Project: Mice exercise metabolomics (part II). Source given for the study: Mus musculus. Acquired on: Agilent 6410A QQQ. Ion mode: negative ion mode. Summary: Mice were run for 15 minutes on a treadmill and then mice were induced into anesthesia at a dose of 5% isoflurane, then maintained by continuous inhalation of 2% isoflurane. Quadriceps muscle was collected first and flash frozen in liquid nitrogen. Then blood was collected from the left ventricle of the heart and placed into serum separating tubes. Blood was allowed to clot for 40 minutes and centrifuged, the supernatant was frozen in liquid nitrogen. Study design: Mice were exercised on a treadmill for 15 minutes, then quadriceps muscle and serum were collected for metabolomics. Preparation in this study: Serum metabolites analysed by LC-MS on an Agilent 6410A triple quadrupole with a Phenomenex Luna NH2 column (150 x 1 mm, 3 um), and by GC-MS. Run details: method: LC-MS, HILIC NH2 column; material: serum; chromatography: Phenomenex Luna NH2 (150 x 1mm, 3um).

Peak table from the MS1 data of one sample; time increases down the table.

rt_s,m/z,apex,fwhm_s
11,271.156,9.9e2,15
14,248.043,1.6e3,12
16,257.928,1.2e3,5
22,129.094,1.0e3,9
22,136.940,1.0e3,10
22,332.915,9.1e2,5
23,173.959,8.7e2,55
23,494.972,7.6e2,20
25,225.080,7.6e2,11
26,271.161,9.5e2,10
26,209.068,9.4e2,16
26,130.993,9.3e2,10
26,313.907,7.8e2,12
28,250.043,7.8e2,8
30,329.093,8.3e2,14
31,233.924,1.3e3,10
32,365.030,7.4e2,32
32,241.220,7.3e2,36
33,345.091,1.2e3,47
34,263.054,1.4e3,8
34,256.238,1.3e3,43
34,234.004,8.0e2,9
34,195.035,7.2e2,24
35,332.917,9.0e2,29
37,130.996,1.0e3,40
38,230.989,1.1e3,37
39,287.915,1.1e3,11
42,233.926,1.5e3,47
42,316.060,7.3e2,10
47,287.910,1.0e3,24
47,177.042,1.0e3,33
48,263.059,1.4e3,16
49,227.203,1.3e3,93
50,136.895,8.3e2,21
50,330.084,7.6e2,49
50,364.889,7.1e2,33
51,209.937,1.3e3,9
51,199.805,1.3e3,26
52,194.908,1.7e3,88
52,160.845,7.4e2,11
55,332.921,8.4e2,9
55,271.159,8.3e2,52
56,329.098,9.3e2,8
58,329.092,1.1e3,17
59,174.955,8.1e2,40
59,341.034,7.7e2,22
60,171.138,2.0e3,4
61,271.086,1.0e3,29
61,180.991,9.8e2,11
61,286.105,8.1e2,19
63,332.916,9.1e2,6
63,272.887,8.9e2,6
64,331.101,7.4e2,6
65,241.219,9.4e2,45
65,262.063,7.8e2,17
65,326.033,7.5e2,5
66,417.076,1.2e3,24
66,233.002,8.5e2,10
66,329.925,7.9e2,22
67,234.925,1.3e3,63
69,141.018,1.1e3,60
69,311.912,7.6e2,40
70,345.089,1.1e3,15
70,272.886,8.5e2,21
70,327.018,7.4e2,16
70,968.002,7.2e2,22
71,136.894,7.3e2,34
72,225.080,8.8e2,37
72,136.891,7.8e2,7
74,265.150,8.5e2,54
75,330.975,1.1e3,15
75,235.182,1.0e3,23
76,325.021,1.5e3,75
77,232.999,8.2e2,8
78,330.920,1.8e3,88
78,256.241,1.2e3,11
78,287.913,9.4e2,21
78,806.984,8.3e2,7
81,314.906,9.9e2,33
82,173.959,8.8e2,13
82,594.962,7.2e2,77
84,180.990,1.1e3,10
84,332.917,1.0e3,37
85,330.980,8.1e2,7
86,209.935,1.3e3,46
86,174.959,8.1e2,7
87,232.996,8.7e2,15
89,262.067,7.4e2,7
90,211.067,8.0e2,31
90,444.977,7.3e2,15
93,259.921,1.0e3,15
93,272.884,7.4e2,8
94,494.969,7.9e2,61
95,235.183,1.2e3,24
96,627.558,8.4e2,7
96,572.496,8.0e2,8
97,599.528,2.2e3,9
97,248.044,1.8e3,79
97,571.498,1.7e3,8
98,230.987,1.3e3,46
98,256.236,1.3e3,20
98,199.172,1.1e3,24
98,396.348,1.0e3,5
98,372.305,8.3e2,7
98,158.129,7.5e2,8
99,402.316,1.6e3,6
99,393.276,1.5e3,7
99,426.361,1.4e3,7
99,130.994,1.0e3,65
99,395.276,7.8e2,4
99,404.310,7.5e2,8
99,185.155,7.5e2,13
100,389.291,1.3e3,7
101,209.069,1.0e3,84
101,280.982,8.6e2,7
101,241.218,8.6e2,10
101,180.992,8.3e2,25
102,271.087,1.0e3,25
103,176.047,2.6e3,40
105,276.053,1.8e3,10
105,390.132,1.2e3,11
105,424.105,1.1e3,9
105,527.274,1.0e3,8
105,545.273,9.6e2,8
105,474.227,9.0e2,10
105,275.057,8.9e2,5
105,679.356,8.1e2,6
105,664.342,7.8e2,18
105,271.090,7.8e2,11
105,116.964,7.6e2,38
105,372.138,7.5e2,12
106,288.069,2.0e3,14
106,423.098,1.9e3,12
106,263.056,1.7e3,70
106,486.250,1.4e3,11
106,661.367,1.2e3,15
106,334.151,1.1e3,15
106,543.277,1.0e3,7
106,253.020,9.3e2,15
107,330.082,2.1e3,12
107,503.269,2.0e3,15
107,317.092,1.5e3,10
107,431.178,1.4e3,11
107,333.109,1.4e3,9
107,329.094,1.3e3,12
107,177.043,1.1e3,48
107,663.346,1.1e3,18
107,517.264,1.1e3,15
107,425.092,1.0e3,10
107,132.870,9.9e2,12
107,450.106,9.7e2,9
107,519.259,9.3e2,6
108,347.096,2.2e3,11
108,316.065,1.9e3,10
108,162.839,1.8e3,13
108,341.035,1.5e3,11
108,389.126,1.4e3,12
108,472.245,1.1e3,15
108,531.279,1.1e3,9
108,374.144,1.0e3,7
108,290.069,9.4e2,9
108,502.248,9.4e2,9
108,277.054,9.0e2,9
108,192.072,8.1e2,15
108,291.101,7.4e2,9
108,360.143,7.3e2,5
109,422.113,1.4e3,11
109,258.925,1.3e3,9
109,304.065,1.2e3,12
109,136.937,1.1e3,18
109,415.180,1.0e3,19
109,513.284,1.0e3,9
109,461.271,8.8e2,9
109,446.239,7.2e2,5
110,162.842,1.9e3,14
110,470.257,1.7e3,16
110,233.927,1.7e3,9
110,234.927,1.5e3,10
110,489.277,1.4e3,7
110,433.297,9.6e2,6
110,677.352,8.2e2,9
110,170.835,7.9e2,14
110,214.917,7.3e2,7
111,154.949,2.8e3,105
111,141.020,2.6e3,17
111,174.957,1.4e3,11
111,234.924,1.4e3,16
111,635.347,1.1e3,17
111,515.276,1.1e3,16
111,132.874,1.0e3,9
111,460.233,8.7e2,14
111,268.904,8.6e2,11
111,364.890,7.8e2,10
111,637.339,7.4e2,9
112,209.934,1.8e3,6
112,287.913,1.2e3,16
112,172.833,9.4e2,12
112,644.957,9.2e2,11
112,531.260,7.6e2,10
113,199.806,2.1e3,36
113,136.893,1.9e3,20
113,744.953,1.6e3,6
113,694.955,1.2e3,8
113,402.316,1.1e3,7
113,527.260,8.4e2,7
113,473.234,7.8e2,17
113,135.896,7.6e2,10
113,164.838,7.4e2,18
113,559.265,7.2e2,9
114,160.844,1.9e3,18
114,621.316,1.5e3,6
114,515.270,1.0e3,9
114,427.355,8.6e2,4
114,519.254,7.7e2,6
114,951.574,7.6e2,11
114,624.579,7.5e2,11
115,545.251,1.0e3,12
116,427.179,8.7e2,21
116,577.260,7.4e2,12
117,433.296,8.5e2,9
118,396.347,1.1e3,16
118,559.254,8.7e2,10
118,585.314,8.0e2,15
119,426.359,1.6e3,19
119,505.223,1.2e3,13
119,621.306,9.8e2,15
119,155.072,8.5e2,5
119,372.302,8.5e2,14
120,563.553,1.6e3,11
120,573.498,1.1e3,7
120,501.242,1.1e3,11
120,313.083,9.3e2,11
120,591.585,8.5e2,14
120,457.182,8.1e2,8
120,563.264,7.8e2,7
120,603.289,7.7e2,20
120,535.521,7.3e2,15
121,253.093,1.3e3,19
121,445.193,1.2e3,6
121,121.033,1.1e3,14
121,284.268,1.0e3,31
121,563.255,1.0e3,12
121,186.974,8.4e2,23
121,113.061,7.6e2,27
121,412.112,7.4e2,11
122,389.291,1.1e3,17
122,289.054,1.1e3,10
122,366.340,9.8e2,10
122,543.258,9.5e2,18
122,470.248,8.8e2,13
122,441.185,8.0e2,8
122,485.228,7.4e2,19
123,223.134,2.1e3,16
123,239.064,1.4e3,6
123,123.014,1.2e3,9
123,393.279,9.5e2,13
124,123.012,1.1e3,13
124,561.267,8.8e2,27
125,413.107,1.5e3,14
125,165.041,1.4e3,28
125,469.217,7.5e2,13
126,519.226,8.3e2,22
126,457.193,7.3e2,31
128,285.099,9.5e2,5
128,283.084,9.1e2,20
128,577.264,7.7e2,11
132,417.074,1.2e3,12
132,138.021,8.0e2,25
133,285.101,9.9e2,8
136,199.170,1.3e3,48
136,223.029,1.2e3,34
136,257.925,7.2e2,11
137,501.213,9.7e2,8
137,313.078,8.7e2,12
137,155.070,8.2e2,26
138,491.204,7.4e2,5
139,263.054,7.2e2,24
140,152.883,1.1e3,19
140,473.210,1.0e3,24
140,471.208,8.2e2,12
140,354.855,7.5e2,27
141,138.019,7.1e2,17
142,92.928,2.0e3,36
142,94.926,1.3e3,38
142,388.821,9.0e2,22
142,289.054,8.8e2,7
143,211.133,1.9e3,10
143,390.827,1.1e3,17
143,806.989,1.0e3,152
143,268.800,9.9e2,6
143,487.223,9.1e2,8
143,248.043,8.4e2,14
144,388.824,1.3e3,19
144,1031.975,1.0e3,27
144,257.923,8.0e2,14
145,249.036,2.3e3,12
145,330.917,2.0e3,15
145,415.173,1.2e3,31
145,312.909,1.2e3,23
145,485.215,1.1e3,25
145,198.954,8.4e2,12
145,1033.989,8.3e2,27
146,116.928,1.5e3,9
146,312.905,1.0e3,6
146,150.886,9.4e2,21
146,529.241,8.5e2,10
146,371.148,8.3e2,25
146,155.072,7.4e2,9
147,330.920,1.8e3,17
147,144.067,1.1e3,15
147,429.185,1.0e3,21
147,369.132,7.7e2,8
147,424.789,7.3e2,16
148,431.173,2.1e3,17
148,445.183,1.7e3,18
148,443.174,1.2e3,20
148,447.196,1.1e3,9
148,386.823,1.1e3,20
148,135.894,9.7e2,7
148,705.992,7.9e2,70
148,469.225,7.4e2,16
149,271.158,2.4e3,7
149,489.211,2.3e3,17
149,855.978,1.6e3,17
149,519.222,9.7e2,11
149,463.196,9.3e2,8
150,505.212,2.6e3,12
150,563.249,2.1e3,5
150,236.178,2.0e3,5
150,653.291,1.6e3,4
150,129.092,1.6e3,37
150,593.264,1.4e3,3
150,547.245,1.3e3,16
150,591.253,1.2e3,4
150,649.289,1.1e3,5
150,581.251,1.1e3,6
150,621.287,9.9e2,7
150,707.335,9.7e2,6
150,595.267,9.5e2,10
150,693.317,9.4e2,6
150,386.820,8.4e2,7
150,575.253,8.2e2,9
150,751.353,7.7e2,5
150,459.191,7.6e2,14
150,669.312,7.6e2,4
150,677.319,7.2e2,15
150,605.272,7.2e2,13
151,579.250,2.6e3,6
151,302.984,1.6e3,3
151,637.293,1.3e3,7
151,241.077,9.5e2,9
151,651.296,8.2e2,5
151,565.254,8.2e2,6
151,481.227,8.0e2,6
151,284.268,8.0e2,9
151,709.334,7.6e2,5
152,139.051,7.1e2,6
153,644.958,1.8e3,6
153,283.085,1.4e3,10
153,241.073,1.2e3,9
153,790.544,1.1e3,6
153,352.855,8.0e2,39
156,594.962,1.8e3,7
159,544.966,1.6e3,10
159,480.969,1.1e3,9
160,494.969,1.2e3,14
160,265.083,8.0e2,8
161,208.073,1.7e3,13
161,430.974,1.3e3,15
162,227.201,1.6e3,71
162,521.162,8.1e2,21
162,177.039,7.8e2,9
162,158.123,7.6e2,15
162,844.945,7.2e2,8
163,194.039,9.3e2,8
163,160.840,7.3e2,16
164,794.950,1.6e3,8
165,126.031,2.2e3,14
165,256.091,1.2e3,11
166,380.976,1.3e3,16
166,263.052,1.2e3,4
166,744.956,1.1e3,7
167,444.973,1.3e3,18
167,489.138,1.3e3,25
167,227.204,1.3e3,10
168,435.151,1.4e3,17
168,694.956,1.3e3,21
169,289.053,2.5e3,22
169,160.843,7.7e2,5
170,644.959,1.5e3,22
171,330.977,1.3e3,63
172,121.031,1.4e3,170
172,288.060,1.2e3,16
173,286.912,1.2e3,35
173,274.053,1.1e3,13
173,409.097,8.3e2,8
173,339.037,8.0e2,27
174,330.919,1.7e3,39
174,193.053,1.4e3,20
174,251.078,8.5e2,12
